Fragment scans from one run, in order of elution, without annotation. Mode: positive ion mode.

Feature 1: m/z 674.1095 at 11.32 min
225.0429:100%;223.0636:99%;534.9697:74%;167.0553:61%;91.0574:32%;418.9949:29%;552.9803:25%;623.0407:25%;149.0448:19%;227.0223:17%
417.0159:11%;460.9512:7%;239.0949:7%;478.9612:6%;299.0618:6%;518.9399:4%;400.9835:3%;402.9620:2%;639.0629:2%;359.0290:2%
536.9498:2%

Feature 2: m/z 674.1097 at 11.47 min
534.9696:100%;167.0553:87%;91.0573:42%;552.9803:32%;623.0407:29%;149.0448:27%;418.9950:26%;239.0951:11%;225.0430:10%;460.9507:10%
299.0616:9%;478.9619:8%;223.0636:6%;518.9393:5%;536.9479:4%;359.0275:3%;549.0203:3%;400.9814:3%;639.0701:3%;114.0733:2%
190.0709:2%;221.0840:2%

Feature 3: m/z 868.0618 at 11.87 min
91.0574:100%;167.0556:57%;359.0291:43%;344.9775:42%;728.9207:40%;816.9942:39%;299.0611:29%;355.0711:29%;418.9967:26%;225.0432:23%
371.0632:22%;285.0099:21%;415.0374:16%;594.9367:14%;149.0447:13%;223.0641:12%;460.9521:11%;534.9689:9%;478.9636:9%;114.0731:8%
742.9677:8%;371.1050:7%

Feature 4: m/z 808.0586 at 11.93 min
167.0554:100%;668.9557:95%;91.0574:85%;225.0430:77%;223.0637:64%;534.9699:63%;299.0616:45%;757.0281:44%;149.0446:32%;344.9755:27%
418.9948:25%;686.9652:15%;552.9814:15%;239.0952:14%;594.9355:13%;227.0223:13%;460.9518:12%;551.0024:11%;773.0284:10%;283.0296:9%
359.0278:8%;612.9493:8%

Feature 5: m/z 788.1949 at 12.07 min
91.0575:100%;355.0704:63%;167.0553:59%;418.9954:53%;299.0614:49%;223.0635:48%;285.0101:43%;475.0039:26%;415.0353:25%;149.0448:25%
371.1012:24%;563.0744:24%;489.0545:24%;239.0949:23%;225.0428:19%;359.0277:15%;344.9769:14%;373.0786:11%;579.1098:10%;400.9872:10%
437.9303:7%;220.1691:7%

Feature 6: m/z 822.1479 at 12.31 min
91.0574:100%;167.0554:90%;344.9765:38%;239.0950:36%;299.0616:31%;418.9951:27%;149.0448:26%;415.0368:22%;594.9365:22%;460.9508:21%
359.0282:15%;478.9612:15%;225.0429:14%;549.0212:13%;608.9887:10%;221.0843:10%;683.0107:8%;612.9482:8%;285.0093:8%;114.0735:7%
355.0681:5%;475.0045:5%

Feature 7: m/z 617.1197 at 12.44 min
617.1187:100%;301.0590:18%;302.0594:16%;358.0682:9%;236.1503:6%;359.0652:5%;225.0620:5%;303.0560:5%;299.0621:5%;304.0601:4%
300.0603:3%;91.0574:3%;223.0635:3%;586.9244:3%;241.0507:3%;365.8571:3%;209.2249:3%

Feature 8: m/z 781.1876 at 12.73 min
781.1854:100%;91.0573:23%;357.0687:15%;301.0605:13%;361.0269:12%;167.0558:10%;358.0667:10%;299.0628:9%;288.0081:8%;376.0893:8%
374.0962:7%;287.0047:7%;302.0600:7%;449.4297:6%;431.0908:6%;642.1249:6%;153.1370:6%;375.8938:6%;86.8849:5%

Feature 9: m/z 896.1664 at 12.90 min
91.0574:100%;167.0555:91%;299.0616:59%;534.9704:56%;239.0948:38%;149.0451:36%;418.9940:32%;355.0703:29%;225.0432:25%;285.0098:24%
223.0632:19%;460.9495:18%;344.9758:18%;623.0427:16%;552.9806:14%;608.9891:14%;549.0213:13%;478.9624:12%;221.0843:10%;415.0370:10%
359.0287:9%;475.0031:8%

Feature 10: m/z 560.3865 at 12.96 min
517.3438:100%;265.0623:80%;391.2031:51%;85.1012:9%

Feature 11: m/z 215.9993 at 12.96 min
87.9770:100%;173.9884:63%;134.0710:2%

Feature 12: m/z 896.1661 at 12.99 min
91.0574:100%;418.9950:91%;167.0554:69%;344.9760:58%;239.0948:43%;415.0369:43%;299.0616:32%;149.0448:30%;359.0287:28%;534.9692:25%
489.0556:23%;225.0430:18%;668.9560:14%;221.0840:13%;355.0714:12%;400.9856:10%;460.9528:10%;357.0486:10%;475.0025:10%;623.0388:8%
402.9635:8%;594.9355:8%

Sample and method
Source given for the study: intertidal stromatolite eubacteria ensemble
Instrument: Q Exactive
Preparation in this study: Water filtered, solid-phase extracted (PPL), eluted with methanol; reverse-phase C18 LC-MS on Q Exactive, positive electrospray.
Method: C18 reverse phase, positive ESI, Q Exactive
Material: pool water (dissolved organic matter)
Site: S2
Setting: stromatolite barrage pool
Title: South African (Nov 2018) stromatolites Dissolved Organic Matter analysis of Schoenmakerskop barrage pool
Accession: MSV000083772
